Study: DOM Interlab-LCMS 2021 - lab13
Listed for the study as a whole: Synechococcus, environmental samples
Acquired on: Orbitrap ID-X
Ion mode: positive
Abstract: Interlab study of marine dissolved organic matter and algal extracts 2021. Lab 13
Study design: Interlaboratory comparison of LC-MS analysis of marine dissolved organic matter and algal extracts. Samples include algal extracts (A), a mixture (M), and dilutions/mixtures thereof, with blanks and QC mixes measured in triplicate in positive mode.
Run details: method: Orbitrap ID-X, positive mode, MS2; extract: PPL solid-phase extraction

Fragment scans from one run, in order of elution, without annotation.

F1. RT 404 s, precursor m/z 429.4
    429.7	0.17
    429.6	0.10
    429.6	0.07
    429.4	0.20
    412.6	0.11
    411.4	0.16
    394.5	0.12
    380.5	0.06
    376.5	0.06
    363.3	0.30
    346.3	0.09
    345.3	0.68
    333.5	0.06
    303.3	0.05
    263.3	0.12
    243.2	0.07
    235.3	0.09
    217.3	0.57
    200.2	0.09
    199.2	1.00
    173.5	0.07
    161.2	0.08
    155.1	0.06
    139.2	0.08
    129.2	0.06
    127.2	0.42
    85.1	0.06
    83.1	0.15

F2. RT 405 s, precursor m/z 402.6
    402.7	0.85
    402.6	0.45
    402.6	0.37
    385.5	0.45
    367.5	0.29
    367.5	1.00
    353.5	0.41
    353.4	0.12
    349.5	0.46
    339.5	0.52
    335.4	0.56
    335.4	0.13
    325.5	0.30
    321.5	0.38
    307.4	0.55
    289.4	0.43
    275.4	0.24
    261.4	0.26
    247.3	0.30

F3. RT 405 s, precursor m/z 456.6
    456.7	0.13
    456.6	0.39
    439.6	0.23
    439.6	0.58
    421.6	0.53
    421.6	1.00
    407.5	0.37
    403.6	0.31
    403.5	0.48
    393.5	0.38
    389.5	0.41
    379.5	0.27
    375.5	0.40
    361.5	0.41
    343.5	0.30
    315.4	0.28
    301.4	0.23

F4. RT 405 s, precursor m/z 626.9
    626.9	0.08
    573.8	0.03
    216.3	0.07
    185.3	0.10
    184.3	1.00
    173.5	0.05
    166.3	0.03
    142.2	0.22
    125.2	0.12
    124.2	0.14
    110.2	0.05

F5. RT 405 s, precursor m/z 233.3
    233.4	0.05
    233.4	0.05
    233.3	0.11
    233.3	1.00
    201.3	0.05
    201.3	0.04
    187.3	0.04
    173.5	0.05
    173.3	0.06
    161.2	0.09
    159.2	0.06
    147.2	0.72
    145.2	0.05
    133.2	0.04
    131.2	0.05
    119.2	0.04
    108.1	0.03
    87.1	0.20

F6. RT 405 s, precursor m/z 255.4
    255.4	0.25
    237.3	0.48
    223.3	0.43
    205.3	0.34
    195.3	0.81
    195.3	0.25
    181.3	0.72
    177.3	0.27
    177.3	0.66
    163.2	0.70
    149.2	0.35
    135.2	0.49
    135.2	0.12
    121.2	1.00
    119.2	0.91
    111.2	0.25
    107.2	0.28
    69.1	0.10

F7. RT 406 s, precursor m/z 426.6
    426.7	0.11
    426.6	0.18
    426.6	0.40
    409.6	0.30
    409.6	0.65
    409.4	0.18
    394.5	0.18
    391.6	0.38
    391.5	0.71
    377.5	0.30
    373.5	0.25
    373.5	0.25
    363.5	0.28
    361.3	0.40
    359.5	0.23
    349.5	0.22
    345.5	0.31
    343.3	0.65
    331.4	0.29
    303.4	0.18
    263.3	0.18
    241.2	0.10
    235.3	0.13
    217.3	0.56
    199.2	1.00
    161.2	0.10
    127.2	0.48

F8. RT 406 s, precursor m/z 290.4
    290.5	0.17
    290.5	1.00
    290.5	0.18
    290.4	0.14
    255.4	0.16
    249.4	0.11
    237.3	0.43
    231.3	0.04
    227.4	0.09
    223.3	0.26
    205.3	0.12
    195.3	0.25
    181.3	0.22
    177.3	0.24
    163.2	0.13
    149.2	0.11
    121.2	0.11

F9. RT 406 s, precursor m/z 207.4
    151.2	0.10
    149.2	0.04
    145.3	0.03
    133.2	0.13
    130.2	0.04
    101.2	0.08
    89.1	1.00
    85.0	0.03
    83.2	0.07
    57.1	0.50
    55.1	0.25

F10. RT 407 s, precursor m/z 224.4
    224.4	0.08
    207.4	0.41
    165.2	0.03
    151.2	0.36
    145.3	0.12
    133.2	0.28
    114.1	0.05
    107.2	0.03
    101.2	0.10
    93.2	0.05
    89.1	1.00
    83.2	0.06
    57.1	0.32
    55.1	0.17

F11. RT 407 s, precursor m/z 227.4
    227.4	0.13
    209.3	1.00
    191.3	0.56
    185.3	0.09
    181.3	0.13
    173.3	0.10
    163.3	0.41
    149.2	0.31
    145.2	0.30
    131.2	0.09
    121.2	0.23
    109.2	0.11
    107.2	0.13
    99.1	0.10
    93.2	0.14
    91.1	0.09

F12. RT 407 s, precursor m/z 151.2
    151.3	0.04
    151.2	0.08
    151.2	0.23
    141.2	0.22
    133.2	0.03
    130.2	0.03
    123.2	0.85
    105.2	0.05
    95.2	0.42
    95.1	0.04
    93.2	0.09
    89.1	1.00
    81.2	0.08
    67.1	0.27
    55.1	0.07

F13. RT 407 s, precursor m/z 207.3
    151.2	0.10
    149.2	0.05
    145.3	0.03
    133.2	0.15
    101.2	0.09
    89.1	1.00
    83.2	0.07
    57.1	0.53
    55.1	0.27

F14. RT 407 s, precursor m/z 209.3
    209.4	0.84
    209.3	1.00
    191.3	0.53
    177.2	0.06
    163.3	0.56
    149.2	0.84
    145.2	0.39
    144.1	0.05
    131.2	0.18
    126.1	0.09
    121.2	0.21
    109.2	0.23
    107.2	0.22
    103.1	0.09
    93.2	0.24
    91.2	0.24
    91.1	0.19
    89.1	0.35
    86.0	0.07
    85.0	0.44
    57.1	0.27
    55.1	0.20
    55.1	0.09

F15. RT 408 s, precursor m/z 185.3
    157.2	0.05
    153.2	0.32
    149.2	0.03
    143.2	0.18
    125.2	1.00
    111.2	0.36
    97.2	1.00
    85.0	0.04
    83.1	0.08
    79.1	0.08
    55.1	0.16

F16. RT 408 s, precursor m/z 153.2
    153.2	0.27
    153.2	0.21
    143.2	0.38
    135.2	0.04
    125.2	0.15
    125.2	1.00
    107.2	0.07
    97.2	0.69
    95.1	0.09
    93.2	0.08
    83.1	0.09
    81.2	0.07
    79.1	0.24
    69.1	0.04
    67.1	0.05
    55.1	0.07
    55.1	0.59

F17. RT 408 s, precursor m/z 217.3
    217.4	0.13
    217.3	0.06
    217.3	0.18
    217.3	0.12
    185.3	0.11
    177.1	0.05
    173.5	0.06
    171.3	0.07
    161.3	0.06
    157.3	0.08
    157.2	0.13
    153.2	0.56
    143.2	0.10
    143.2	0.15
    125.2	1.00
    111.2	0.33
    97.2	0.65
    61.1	0.06
    55.1	0.07

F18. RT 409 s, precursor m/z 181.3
    181.3	0.42
    181.3	0.98
    181.2	0.08
    163.3	0.52
    153.2	0.69
    146.9	0.08
    140.1	0.13
    135.2	0.47
    125.2	0.71
    123.2	0.71
    123.2	0.10
    121.2	1.00
    121.2	0.36
    119.2	0.35
    117.1	0.28
    112.1	0.06
    107.2	0.49
    99.1	0.31
    99.1	0.11
    97.2	0.36
    93.2	0.67
    91.1	0.33
    81.2	0.34
    79.1	0.48
    61.1	0.09
    58.0	0.06
    57.0	0.17
    55.1	0.69

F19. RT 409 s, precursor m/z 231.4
    231.4	0.21
    231.4	0.22
    231.3	0.32
    231.3	0.36
    231.3	0.18
    203.3	0.16
    181.3	0.43
    173.5	0.17
    171.3	0.20
    171.3	0.18
    157.3	0.14
    153.2	1.00
    150.1	0.13
    143.2	0.15
    135.2	0.36
    125.2	0.43
    107.2	0.34
    106.1	0.18
    93.2	0.23
    85.1	0.06
    69.1	0.05
    65.9	0.05
    55.1	0.19

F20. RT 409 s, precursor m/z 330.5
    330.6	0.06
    330.6	0.18
    330.5	1.00
    313.4	0.04
    295.4	0.03
    295.4	0.05
    286.5	0.05
    281.4	0.03
    267.4	0.04
    253.4	0.04
    235.3	0.04
    207.3	0.03
    198.3	0.03
    173.5	0.03
    169.3	0.05
    109.2	0.04

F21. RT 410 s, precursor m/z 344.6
    344.6	0.06
    344.6	1.00
    344.5	0.05
    327.5	0.08
    326.5	0.10
    309.4	0.13
    298.5	0.09
    295.4	0.07
    291.4	0.06
    281.4	0.07
    277.4	0.07
    267.4	0.06
    249.4	0.07
    231.3	0.05
    173.5	0.04
    163.2	0.05

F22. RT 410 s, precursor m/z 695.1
    695.1	0.11
    695.1	0.29
    695.0	0.10
    677.9	0.06
    658.8	0.05
    640.8	0.06
    419.2	0.06
    358.1	0.06
    355.5	0.10
    354.5	0.34
    323.5	0.06
    296.8	0.06
    294.5	0.08
    250.5	0.05
    249.4	0.06
    249.4	0.06
    219.3	0.06
    173.5	0.09
    161.2	0.12
    146.8	0.09
    146.8	0.06
    133.2	0.22
    131.2	0.07
    117.2	1.00
    107.7	0.06
    103.1	0.61
    89.1	0.24
    87.1	0.49

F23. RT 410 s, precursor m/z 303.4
    303.5	1.00
    303.5	0.10
    303.5	0.11
    303.4	0.11
    303.4	0.08
    303.3	0.04
    257.4	0.06
    253.4	0.06
    251.4	0.09
    243.4	0.08
    243.3	0.09
    215.3	0.06
    173.5	0.08
    157.3	0.06
    141.2	0.06
    111.2	0.07
    99.1	0.06

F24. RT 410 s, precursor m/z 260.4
    260.5	0.83
    260.4	0.56
    260.4	0.31
    260.3	0.23
    243.4	0.34
    229.3	0.26
    228.3	0.08
    211.3	0.20
    193.3	0.23
    183.3	0.46
    165.3	1.00
    155.3	0.28
    147.2	0.46
    146.9	0.06
    146.8	0.07
    146.8	0.08
    119.2	0.21
    105.2	0.19
    101.2	0.37
    95.2	0.23

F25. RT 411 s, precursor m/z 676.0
    676.1	0.02
    676.0	1.00
    602.9	0.10
    601.9	0.25
    354.5	0.02
    234.3	0.01
    206.3	0.02
    177.3	0.02
    176.3	0.10

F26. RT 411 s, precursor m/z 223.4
    223.4	0.22
    223.4	0.29
    205.3	0.31
    181.3	0.54
    165.3	0.87
    163.3	0.46
    160.1	0.04
    147.2	0.13
    145.2	0.12
    142.1	0.09
    137.2	0.32
    123.2	1.00
    121.2	0.37
    119.2	0.15
    114.1	0.20
    109.2	0.27
    109.2	0.18
    99.1	0.03
    95.2	0.34
    95.1	0.19
    85.1	0.16
    69.1	0.09
    55.1	0.03

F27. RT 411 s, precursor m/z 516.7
    516.8	0.35
    516.8	0.39
    500.7	0.21
    499.7	0.17
    499.7	0.37
    482.7	0.20
    482.7	0.42
    481.7	0.56
    481.6	1.00
    481.6	0.27
    468.6	0.26
    467.6	0.54
    463.7	0.58
    463.6	0.65
    453.6	0.34
    449.6	0.53
    435.6	0.44
    435.6	0.37
    431.6	0.32
    431.6	0.39
    421.6	0.47
    403.5	0.42
    389.5	0.27
    385.5	0.27
    375.5	0.30

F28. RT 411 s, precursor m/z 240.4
    240.4	0.11
    240.4	0.09
    223.4	0.95
    205.3	0.42
    181.3	0.76
    177.3	0.12
    165.3	1.00
    163.3	0.33
    137.2	0.24
    123.2	0.65
    121.2	0.13
    121.2	0.08
    119.2	0.10
    109.2	0.14
    109.2	0.07
    95.2	0.17
    85.1	0.06
    69.1	0.05

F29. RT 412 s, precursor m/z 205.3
    205.4	0.04
    205.3	0.05
    205.3	0.20
    205.3	1.00
    187.3	0.06
    185.1	0.01
    185.1	0.01
    177.3	0.05
    173.5	0.05
    172.9	0.01
    165.1	0.01
    163.3	0.07
    159.3	0.07
    159.2	0.14
    145.2	0.13
    132.2	0.06
    131.2	0.06
    119.2	0.06
    117.2	0.05
    105.2	0.06
    69.1	0.02

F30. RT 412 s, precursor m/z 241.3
    223.4	0.78
    205.3	1.00
    187.3	0.25
    181.3	0.28
    177.3	0.26
    177.2	0.06
    165.3	0.34
    163.3	0.75
    159.3	0.23
    147.2	0.42
    145.2	0.31
    123.2	0.35
    121.2	0.38
    119.2	0.61
    109.2	0.33
    99.1	0.70
    95.1	0.54
    85.1	0.07
